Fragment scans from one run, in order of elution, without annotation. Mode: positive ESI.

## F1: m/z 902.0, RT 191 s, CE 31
strong (>30%): 852.0 852.8
medium (5-30%): 521.0 763.6 822.4 843.5 877.5 878.5 888.1 889.1

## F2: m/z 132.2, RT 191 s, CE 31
strong (>30%): 86.1

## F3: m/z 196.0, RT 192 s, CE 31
strong (>30%): 164.0
weak (<5%): 149.1 151.1 177.0 178.1

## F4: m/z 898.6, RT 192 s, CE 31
strong (>30%): 845.3
medium (5-30%): 712.7 763.5 794.2 812.1 836.1 846.1 859.5 877.5 878.6

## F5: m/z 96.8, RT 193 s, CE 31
strong (>30%): 55.1 69.1 79.1
medium (5-30%): 68.4 97.1
weak (<5%): 66.6 67.2

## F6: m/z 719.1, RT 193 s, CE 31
strong (>30%): 521.3 561.6 570.5 606.6 613.7 674.8
medium (5-30%): 564.2 638.6 706.7 707.7

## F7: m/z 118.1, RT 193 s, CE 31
strong (>30%): 72.1

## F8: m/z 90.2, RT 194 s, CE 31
strong (>30%): 61.8 72.1
medium (5-30%): 57.1
weak (<5%): 58.1 60.3 73.1 90.1

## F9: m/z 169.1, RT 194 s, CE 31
strong (>30%): 150.1 151.1
weak (<5%): 123.2 137.1 141.1

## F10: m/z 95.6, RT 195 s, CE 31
strong (>30%): 67.1
medium (5-30%): 68.1 79.2 80.3
weak (<5%): 64.1 65.1

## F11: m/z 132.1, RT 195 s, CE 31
strong (>30%): 86.1

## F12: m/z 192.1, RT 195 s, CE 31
strong (>30%): 123.1 137.1 150.1 192.1
medium (5-30%): 147.1 151.1 160.0 163.1 165.0 174.0

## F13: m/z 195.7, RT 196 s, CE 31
strong (>30%): 164.0
medium (5-30%): 151.0 163.2 177.1 178.1
weak (<5%): 149.1 150.1 154.2 167.1 168.2

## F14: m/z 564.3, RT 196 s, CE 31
strong (>30%): 547.2

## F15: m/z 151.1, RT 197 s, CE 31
strong (>30%): 123.1
medium (5-30%): 107.2 124.1
weak (<5%): 109.2 132.1 133.1

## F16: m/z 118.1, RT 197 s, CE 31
strong (>30%): 72.1

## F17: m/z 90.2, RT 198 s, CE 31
strong (>30%): 62.1 72.0
medium (5-30%): 61.3
weak (<5%): 57.2 73.0 90.1

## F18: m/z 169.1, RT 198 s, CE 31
strong (>30%): 150.1 151.1
medium (5-30%): 141.1
weak (<5%): 123.2 137.0

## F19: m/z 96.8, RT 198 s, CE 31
strong (>30%): 55.1 69.2 79.2
medium (5-30%): 67.1 97.1
weak (<5%): 68.6

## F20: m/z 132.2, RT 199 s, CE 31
strong (>30%): 86.1

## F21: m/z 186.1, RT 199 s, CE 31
strong (>30%): 110.1 140.1 167.1 168.3 169.1
medium (5-30%): 123.1 139.1 151.1 157.2 170.1

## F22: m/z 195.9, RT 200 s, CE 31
strong (>30%): 164.0
medium (5-30%): 178.1
weak (<5%): 151.0 167.2 177.1

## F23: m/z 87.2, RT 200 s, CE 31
strong (>30%): 69.1
weak (<5%): 59.0

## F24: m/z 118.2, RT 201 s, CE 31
strong (>30%): 72.1

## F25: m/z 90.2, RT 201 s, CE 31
strong (>30%): 62.0 72.1
medium (5-30%): 60.9 73.1
weak (<5%): 90.2

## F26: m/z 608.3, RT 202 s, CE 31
strong (>30%): 591.2
weak (<5%): 309.1 353.1 397.4 503.2 547.3

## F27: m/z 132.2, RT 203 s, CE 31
strong (>30%): 86.1

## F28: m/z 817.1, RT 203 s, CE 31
strong (>30%): 319.2 387.2 583.3 758.6 759.6 799.6 800.4
medium (5-30%): 447.1 649.1 658.1

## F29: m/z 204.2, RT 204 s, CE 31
strong (>30%): 158.1 186.0
weak (<5%): 169.1

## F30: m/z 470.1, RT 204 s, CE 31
strong (>30%): 396.1 452.2
medium (5-30%): 397.1 399.2 423.1 424.2 426.2 437.1 451.2 453.2

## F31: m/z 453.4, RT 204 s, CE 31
strong (>30%): 435.3 436.4
medium (5-30%): 209.2 226.2 336.2
weak (<5%): 210.2 337.3

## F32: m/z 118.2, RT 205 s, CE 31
strong (>30%): 72.1

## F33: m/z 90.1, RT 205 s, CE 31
strong (>30%): 62.1 72.2
medium (5-30%): 60.5 61.4
weak (<5%): 56.9 58.1 59.6 73.1 90.2

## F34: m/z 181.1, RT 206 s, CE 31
strong (>30%): 133.1 134.1 135.1
weak (<5%): 136.2 149.0 162.0 163.0

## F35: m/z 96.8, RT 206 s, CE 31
strong (>30%): 69.1 79.1
medium (5-30%): 55.2 67.3 97.1

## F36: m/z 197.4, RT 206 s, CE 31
strong (>30%): 124.0
medium (5-30%): 179.1 180.2
weak (<5%): 135.1 165.1 166.1 168.2 169.2 170.2

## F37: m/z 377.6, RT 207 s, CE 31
strong (>30%): 333.1 334.2 360.3
medium (5-30%): 243.2 268.2 269.2 332.2 349.0 359.4 377.3

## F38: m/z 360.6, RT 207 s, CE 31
strong (>30%): 311.2 312.3 313.3 317.1 341.2 342.2
medium (5-30%): 297.1 314.3 316.4 340.1

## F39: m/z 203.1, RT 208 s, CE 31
strong (>30%): 159.0
medium (5-30%): 156.0 185.2
weak (<5%): 157.2 160.2 171.2 175.1 184.2 186.2

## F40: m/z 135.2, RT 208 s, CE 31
strong (>30%): 89.2
medium (5-30%): 107.2 135.1

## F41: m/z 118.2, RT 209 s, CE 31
strong (>30%): 72.1

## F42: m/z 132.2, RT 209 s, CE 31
strong (>30%): 86.1

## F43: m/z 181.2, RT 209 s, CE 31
strong (>30%): 133.2 134.1
medium (5-30%): 135.1
weak (<5%): 132.2 136.1 149.1 161.0 162.0

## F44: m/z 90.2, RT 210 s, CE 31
strong (>30%): 61.9 72.1
medium (5-30%): 61.1
weak (<5%): 57.2 58.2 73.1 90.2

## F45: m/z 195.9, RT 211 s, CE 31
strong (>30%): 164.0
medium (5-30%): 163.4 177.1 178.1
weak (<5%): 151.0 167.1 179.1

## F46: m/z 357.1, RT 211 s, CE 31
strong (>30%): 340.2 348.6

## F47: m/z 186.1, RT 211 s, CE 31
strong (>30%): 110.1 167.1 168.2 169.0
medium (5-30%): 111.1 123.1 139.1 140.2 149.1 157.1

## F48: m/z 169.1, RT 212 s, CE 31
strong (>30%): 150.1 151.1
medium (5-30%): 137.1 141.2
weak (<5%): 107.1 123.2

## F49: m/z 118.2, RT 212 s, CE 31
strong (>30%): 72.1

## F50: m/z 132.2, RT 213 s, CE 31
strong (>30%): 86.1

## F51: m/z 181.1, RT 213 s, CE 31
strong (>30%): 133.2 134.1
medium (5-30%): 135.1 149.0
weak (<5%): 132.3 162.0 163.1

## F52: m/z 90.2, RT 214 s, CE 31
strong (>30%): 62.0 72.1
medium (5-30%): 61.1
weak (<5%): 57.2 58.2 73.1 90.3

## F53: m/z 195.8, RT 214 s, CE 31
strong (>30%): 163.9
medium (5-30%): 177.1 178.1
weak (<5%): 151.1 167.1

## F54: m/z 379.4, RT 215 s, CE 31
strong (>30%): 362.2 370.7
weak (<5%): 244.2 245.2

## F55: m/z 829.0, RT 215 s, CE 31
strong (>30%): 753.2 781.2 803.3 812.4
medium (5-30%): 647.5 687.7 707.9 712.4 781.8 798.6

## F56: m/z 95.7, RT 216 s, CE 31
strong (>30%): 67.0 68.2 77.1 79.3 96.0
medium (5-30%): 81.0 83.1 95.4

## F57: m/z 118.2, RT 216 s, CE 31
strong (>30%): 72.1

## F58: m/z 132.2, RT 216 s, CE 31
strong (>30%): 86.1

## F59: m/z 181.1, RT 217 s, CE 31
strong (>30%): 133.2 134.1
medium (5-30%): 135.1 149.0
weak (<5%): 132.3 161.0 162.0 163.0

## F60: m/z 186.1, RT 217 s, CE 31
strong (>30%): 110.1 167.1 168.2 169.1
medium (5-30%): 123.2 139.1 140.1 151.0 157.1 170.1

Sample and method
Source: Rattus norvegicus
Acquired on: Thermo Q Exactive Orbitrap
Method: positive mode, reversed phase C18-PFP
Material: brain tissue
Sample: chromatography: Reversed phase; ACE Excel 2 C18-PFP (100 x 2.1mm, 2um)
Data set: Cocaine administration and withdrawal
